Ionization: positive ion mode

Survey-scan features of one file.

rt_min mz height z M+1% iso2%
10.12 220.026 4.6e3 - - -
10.14 230.144 2.3e3 - - -
10.14 834.593 2.4e3 1 45 -
10.14 230.141 2.3e3 - - -
10.15 220.023 5.0e3 - - -
10.16 809.583 1.3e4 - - -
10.16 558.483 7.3e3 1 36 -
10.16 518.494 5.3e3 - - -
10.17 492.475 2.4e3 1 37 -
10.18 149.081 4.6e3 - - -
10.19 615.494 3.0e3 - - -
10.19 217.104 9.4e3 - - -
10.19 166.105 5.4e3 - - -
10.20 220.026 5.2e3 - - -
10.21 229.139 8.9e3 - - -
10.21 235.046 2.3e3 - - -
10.22 429.372 1.8e4 - - -
10.22 430.378 1.0e4 1 24 4
10.22 338.343 2.3e3 - - -
10.23 664.465 3.0e3 - - -
10.25 217.107 1.0e4 - - -
10.27 166.107 4.9e3 - - -
10.31 185.115 6.7e3 1 9 -
10.38 236.073 6.0e3 - - -
10.44 236.073 6.2e3 - - -
10.44 229.139 8.2e3 - - -
10.45 217.107 9.1e3 - - -
10.47 220.023 4.6e3 1 17 -
10.47 164.118 2.5e3 - - -
10.47 235.043 2.4e3 - - -
10.48 152.118 2.4e3 - - -
10.49 147.933 3.2e3 - - -
10.49 167.154 2.7e3 - - -
10.50 194.154 8.4e3 1 12 -
10.50 138.102 5.6e3 - - -
10.50 338.345 7.3e3 1 26 -
10.50 310.314 6.8e3 - - -
10.50 141.001 6.0e3 - - -
10.50 316.933 4.8e3 - - -
10.50 167.995 4.8e3 - - -
10.50 382.318 2.9e3 - - -
10.51 102.128 1.7e4 1 7 -
10.51 111.091 7.7e3 1 11 -
10.51 150.102 5.0e3 - - -
10.51 166.107 6.9e3 - - -
10.51 274.273 2.8e3 - - -
10.52 100.112 6.8e3 - - -
10.53 97.076 3.7e3 - - -
10.53 824.549 2.6e3 - - -
10.53 614.547 2.1e3 - - -
10.55 796.592 3.0e3 - - -
10.56 437.195 4.8e3 1 29 -
10.58 217.107 9.5e3 - - -
10.58 693.541 3.3e3 - - -
10.58 338.340 3.2e3 1 31 -
10.58 361.235 1.4e4 - - -
10.58 121.966 1.0e4 - - -
10.58 713.447 1.0e4 - - -
10.58 359.241 9.7e3 1 20 -
10.58 326.876 5.1e3 - - -
10.58 301.075 5.0e3 1 21 -
10.58 123.963 4.9e3 - - -
10.58 441.297 3.8e3 - - -
10.58 337.105 2.6e3 1 25 -
10.59 165.112 1.1e4 - - -
10.59 148.087 5.7e3 - - -
10.59 447.904 3.0e3 - - -
10.59 523.856 1.6e4 - - -
10.59 261.130 1.6e4 - - -
10.59 305.157 1.3e4 - - -
10.59 524.276 1.1e4 - - -
10.59 576.411 1.0e4 - - -
10.59 620.435 8.7e3 - - -
10.59 664.465 6.5e3 - - -
10.59 708.493 4.0e3 - - -
10.59 189.114 3.6e3 - - -
10.59 525.855 2.9e3 - - -
10.59 213.112 2.5e3 - - -
10.60 749.511 1.8e4 - - -
10.60 828.551 1.3e4 - - -
10.60 896.539 1.1e4 - - -
10.60 721.473 8.8e3 - - -
10.60 432.168 7.0e3 - - -
10.60 802.519 6.4e3 - - -
10.60 306.892 5.8e3 - - -
10.60 856.574 5.8e3 - - -
10.60 309.088 5.5e3 - - -
10.60 862.618 5.1e3 - - -
10.60 695.460 5.0e3 - - -
10.60 854.565 4.3e3 - - -
10.60 599.504 4.3e3 - - -
10.60 494.809 1.7e4 - - -
10.60 791.559 1.7e4 2 57 -
10.60 474.833 1.6e4 - - -
10.60 845.537 1.3e4 - - -
10.60 842.521 1.1e4 - - -
10.60 385.902 9.9e3 - - -
10.60 328.897 7.6e3 - - -
10.60 860.613 6.2e3 - - -
10.60 544.337 6.2e3 - - -
